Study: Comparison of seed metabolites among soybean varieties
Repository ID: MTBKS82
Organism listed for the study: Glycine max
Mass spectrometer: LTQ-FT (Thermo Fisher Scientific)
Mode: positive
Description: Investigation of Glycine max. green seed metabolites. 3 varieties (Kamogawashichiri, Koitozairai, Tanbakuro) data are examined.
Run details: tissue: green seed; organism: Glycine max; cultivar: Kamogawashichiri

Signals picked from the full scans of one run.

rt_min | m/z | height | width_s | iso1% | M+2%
16.25 | 649.313 | 2.9e4 | 11 | 45 | 47
16.25 | 205.094 | 2.0e4 | 8 | 14 | -
16.25 | 246.125 | 1.3e4 | 9 | - | -
16.25 | 205.092 | 1.2e4 | 11 | 23 | -
16.25 | 324.642 | 1.0e4 | 9 | - | -
16.25 | 1305.791 | 8.7e3 | 13 | 94 | 34
16.25 | 205.101 | 8.1e3 | 11 | - | -
16.25 | 324.645 | 7.5e3 | 9 | - | -
16.40 | 235.180 | 8.1e3 | 48 | 19 | -
16.62 | 565.176 | 1.0e5 | 11 | 17 | 4
16.62 | 568.260 | 1.1e4 | 11 | - | -
16.75 | 435.129 | 1.3e4 | 11 | - | -
16.98 | 517.592 | 8.5e3 | 8 | - | -
17.12 | 433.134 | 4.3e4 | 13 | 10 | -
17.58 | 235.180 | 9.6e3 | 58 | - | -
17.58 | 794.381 | 8.4e3 | 11 | 47 | -
17.96 | 794.381 | 7.3e4 | 11 | 44 | 11
17.96 | 406.207 | 6.5e4 | 11 | 24 | -
17.96 | 777.355 | 6.0e4 | 9 | 38 | -
17.96 | 227.128 | 2.8e4 | 11 | 15 | -
17.96 | 389.180 | 1.9e4 | 11 | 21 | -
17.96 | 406.196 | 1.3e4 | 11 | 13 | -
17.96 | 794.339 | 1.1e4 | 9 | - | -
17.96 | 759.342 | 1.1e4 | 9 | - | -
17.96 | 406.214 | 1.1e4 | 11 | 23 | -
17.96 | 777.379 | 8.4e3 | 9 | - | -
17.96 | 389.184 | 7.5e3 | 11 | - | -
17.96 | 777.313 | 7.5e3 | 9 | 36 | -
18.04 | 538.286 | 9.0e3 | 10 | - | -
18.12 | 1007.469 | 1.2e4 | 11 | - | -
18.17 | 408.223 | 1.5e4 | 14 | - | -
18.17 | 391.196 | 8.2e3 | 11 | - | -
18.30 | 519.244 | 1.9e4 | 11 | 30 | -
18.35 | 387.202 | 8.9e3 | 16 | - | -
18.40 | 589.250 | 1.1e4 | 11 | - | -
18.44 | 451.123 | 1.8e4 | 11 | 18 | -
18.58 | 584.255 | 4.0e4 | 11 | 23 | -
18.58 | 405.176 | 2.6e4 | 11 | - | -
18.58 | 757.219 | 1.7e4 | 8 | - | -
18.58 | 387.165 | 7.6e3 | 11 | - | -
18.62 | 380.032 | 7.5e3 | 57 | - | -
18.67 | 406.207 | 2.1e4 | 11 | 19 | -
18.76 | 235.181 | 9.7e3 | 11 | - | -
18.76 | 681.166 | 9.0e3 | 11 | - | -
18.99 | 810.917 | 1.2e4 | 189 | - | -
19.22 | 624.286 | 1.0e5 | 10 | 26 | -
19.22 | 741.224 | 3.6e4 | 10 | 39 | 8
19.22 | 624.300 | 1.4e4 | 10 | 23 | -
19.43 | 492.208 | 1.3e4 | 13 | 13 | -
19.43 | 475.181 | 7.9e3 | 13 | 22 | -
19.52 | 540.190 | 9.2e3 | 9 | - | -
19.55 | 417.117 | 4.9e4 | 9 | 30 | -
19.55 | 833.229 | 2.1e4 | 9 | - | -
19.55 | 417.106 | 9.9e3 | 11 | 23 | -
19.59 | 611.160 | 3.6e4 | 11 | 51 | 11
19.59 | 611.136 | 7.3e3 | 11 | 39 | -
19.79 | 447.128 | 3.3e4 | 10 | 44 | -
19.79 | 614.172 | 1.5e4 | 15 | 21 | -
19.79 | 893.251 | 1.3e4 | 7 | - | -
19.79 | 597.144 | 1.2e4 | 15 | 50 | -
19.79 | 447.133 | 1.0e4 | 12 | 22 | -
19.79 | 447.115 | 8.1e3 | 10 | - | -
19.83 | 419.170 | 1.3e4 | 12 | - | -
19.87 | 616.260 | 1.6e4 | 12 | 38 | -
20.00 | 567.135 | 7.1e3 | 13 | 36 | -
20.05 | 635.784 | 1.5e4 | 11 | 75 | -
20.14 | 378.035 | 1.1e4 | 439 | - | -
20.19 | 380.032 | 8.4e3 | 93 | - | -
20.24 | 595.166 | 1.7e4 | 11 | - | -
20.24 | 1139.653 | 7.4e3 | 118 | 65 | -
20.33 | 469.182 | 1.0e4 | 11 | 35 | -
20.46 | 614.172 | 5.5e4 | 13 | 20 | -
20.46 | 597.144 | 3.7e4 | 13 | 47 | -
20.46 | 519.113 | 2.9e4 | 11 | 28 | -
20.46 | 1115.252 | 7.4e3 | 11 | - | -
20.50 | 235.180 | 1.2e4 | 113 | 3 | -
20.64 | 435.129 | 2.5e4 | 11 | 15 | -
20.64 | 702.261 | 2.4e4 | 11 | 38 | -
20.64 | 667.224 | 1.3e4 | 11 | - | -
20.68 | 567.135 | 3.0e4 | 14 | 44 | -
20.68 | 584.161 | 2.1e4 | 16 | 28 | -
20.68 | 565.155 | 1.3e4 | 11 | - | -
20.86 | 716.240 | 9.6e3 | 8 | - | -
20.91 | 537.124 | 1.6e4 | 13 | 18 | -
20.91 | 554.150 | 9.7e3 | 13 | 44 | -
21.00 | 613.140 | 1.2e4 | 15 | 29 | -
21.00 | 630.167 | 8.6e3 | 12 | - | -
21.00 | 614.172 | 8.3e3 | 13 | - | -
21.00 | 681.167 | 7.7e3 | 10 | - | -
21.00 | 503.249 | 7.4e3 | 10 | - | -
21.12 | 669.239 | 2.6e4 | 9 | 32 | -
21.12 | 686.266 | 2.5e4 | 9 | 29 | -
21.15 | 235.180 | 1.3e4 | 44 | - | -
21.19 | 251.561 | 1.8e4 | 8 | - | -
21.22 | 503.118 | 5.2e5 | 12 | 22 | 2
21.22 | 1005.231 | 1.7e5 | 10 | 60 | 21
21.22 | 503.101 | 6.8e4 | 12 | 11 | -
21.22 | 251.557 | 2.4e4 | 12 | 18 | -
21.22 | 251.559 | 2.2e4 | 12 | 19 | -
21.22 | 504.105 | 1.5e4 | 12 | - | -
21.22 | 380.032 | 9.5e3 | 55 | - | -
21.22 | 502.599 | 8.0e3 | 10 | - | -
21.22 | 251.564 | 7.3e3 | 12 | - | -
21.25 | 251.555 | 2.4e4 | 8 | 18 | -
21.25 | 503.143 | 1.1e4 | 14 | 33 | 16
21.29 | 1035.240 | 5.5e4 | 9 | 51 | 17
21.29 | 533.110 | 2.2e4 | 10 | 26 | -
21.29 | 533.141 | 1.1e4 | 11 | - | -
21.29 | 1035.169 | 7.4e3 | 9 | 74 | -
21.29 | 533.150 | 7.0e3 | 11 | - | -
21.32 | 533.128 | 1.1e5 | 10 | 48 | 4
21.32 | 534.143 | 7.0e3 | 11 | - | -
21.46 | 667.298 | 2.1e4 | 9 | - | -
21.50 | 235.181 | 1.2e4 | 9 | - | -
21.54 | 450.227 | 3.7e4 | 9 | 16 | -
21.58 | 503.191 | 2.8e4 | 11 | 22 | -
21.58 | 553.119 | 1.1e4 | 14 | - | -
21.61 | 433.105 | 8.7e3 | 11 | 38 | -
21.65 | 433.113 | 1.2e5 | 11 | 15 | 2
21.65 | 865.218 | 2.5e4 | 9 | 38 | -
21.65 | 433.120 | 1.7e4 | 11 | 16 | 18
21.65 | 789.281 | 7.6e3 | 9 | - | -
21.73 | 521.129 | 1.3e4 | 10 | - | -
21.85 | 460.211 | 1.0e4 | 25 | 25 | -
21.90 | 810.917 | 1.3e4 | 86 | - | -
21.99 | 235.181 | 1.1e4 | 11 | - | -
22.08 | 457.207 | 8.5e3 | 13 | 30 | -
22.13 | 639.156 | 1.5e4 | 16 | 41 | 17
22.13 | 656.182 | 1.1e4 | 16 | 25 | -
22.22 | 1107.560 | 1.1e4 | 11 | 66 | -
22.31 | 667.223 | 3.2e4 | 14 | 27 | -
22.31 | 684.249 | 1.1e4 | 16 | - | -
22.31 | 619.203 | 1.0e4 | 11 | - | -
22.35 | 1137.571 | 2.8e4 | 11 | 67 | -
22.40 | 609.145 | 1.6e4 | 16 | 24 | -
22.44 | 235.181 | 1.0e4 | 11 | - | -
22.53 | 589.192 | 1.2e4 | 10 | - | -
22.57 | 624.229 | 9.0e3 | 16 | 34 | -
22.62 | 609.281 | 2.9e4 | 100 | - | -
22.71 | 641.172 | 1.2e4 | 10 | - | -
22.75 | 1118.723 | 2.3e4 | 74 | 62 | 22
22.75 | 380.032 | 9.1e3 | 49 | - | -
22.79 | 862.464 | 9.5e4 | 10 | 37 | -
22.79 | 440.249 | 7.4e4 | 12 | 14 | -
22.79 | 1078.400 | 4.1e4 | 10 | 64 | 22
22.79 | 845.438 | 3.1e4 | 10 | - | -
22.79 | 423.222 | 2.3e4 | 12 | 27 | -
22.79 | 395.191 | 1.4e4 | 10 | - | -
22.79 | 1061.370 | 1.2e4 | 10 | 43 | -
22.79 | 440.236 | 9.4e3 | 12 | - | -
22.79 | 1033.340 | 7.2e3 | 12 | - | -
22.83 | 433.098 | 3.4e4 | 12 | - | -
22.83 | 657.166 | 1.6e4 | 15 | 27 | -
22.83 | 415.087 | 9.2e3 | 10 | - | -
22.87 | 656.182 | 6.2e4 | 12 | 19 | 5
22.87 | 639.155 | 5.1e4 | 12 | 34 | 14
22.87 | 1107.559 | 3.4e4 | 12 | 72 | 28
22.87 | 621.145 | 1.0e4 | 12 | - | -
22.87 | 1294.333 | 8.6e3 | 12 | 65 | -
22.87 | 639.129 | 7.6e3 | 12 | 37 | -
22.95 | 1157.263 | 1.4e4 | 9 | 63 | -
23.02 | 378.035 | 1.4e4 | 170 | 28 | -
23.06 | 519.113 | 5.8e5 | 14 | 23 | 4
23.06 | 1037.218 | 8.8e4 | 12 | 47 | 17
23.06 | 259.552 | 2.6e4 | 14 | 18 | -
23.06 | 259.557 | 1.9e4 | 12 | 16 | -
23.06 | 376.038 | 1.9e4 | 869 | - | -
23.06 | 259.555 | 1.6e4 | 14 | 18 | -
23.06 | 520.099 | 1.6e4 | 14 | 19 | -
23.09 | 235.180 | 1.5e4 | 48 | - | -
23.12 | 609.145 | 3.3e4 | 17 | 21 | -
23.12 | 1127.251 | 2.7e4 | 12 | 49 | 31
23.16 | 626.172 | 2.9e4 | 15 | 18 | -
23.24 | 1091.565 | 1.1e4 | 10 | - | -
23.28 | 656.182 | 1.1e4 | 13 | - | -
23.32 | 521.129 | 2.2e4 | 13 | 18 | -
23.32 | 403.087 | 1.0e4 | 15 | 32 | -
23.36 | 1247.609 | 4.6e4 | 10 | 79 | 29
23.36 | 596.160 | 2.7e4 | 15 | 29 | 8
23.36 | 579.135 | 2.6e4 | 15 | 59 | -
23.36 | 385.077 | 1.1e4 | 15 | - | -
23.36 | 561.124 | 1.0e4 | 15 | - | -
23.36 | 1157.264 | 8.5e3 | 15 | 51 | -
23.36 | 1174.290 | 8.3e3 | 12 | 50 | -
23.36 | 596.169 | 7.6e3 | 13 | - | -
23.40 | 624.307 | 6.4e4 | 13 | 72 | -
23.40 | 380.032 | 8.4e3 | 15 | - | -
23.45 | 1261.588 | 7.2e3 | 11 | - | -
23.45 | 631.296 | 7.2e3 | 11 | 59 | -
23.49 | 784.953 | 2.3e4 | 20 | - | -
23.49 | 784.753 | 2.2e4 | 31 | - | -
23.49 | 773.348 | 1.9e4 | 23 | - | -
23.49 | 966.434 | 1.8e4 | 28 | 60 | -
23.49 | 980.439 | 1.7e4 | 10 | 107 | -
23.49 | 784.553 | 1.6e4 | 31 | 24 | -
23.49 | 966.684 | 1.6e4 | 25 | - | -
23.49 | 785.154 | 1.6e4 | 13 | - | -
23.49 | 773.148 | 1.4e4 | 39 | 35 | -
23.49 | 784.353 | 1.2e4 | 10 | - | -
23.49 | 785.355 | 1.1e4 | 10 | - | -
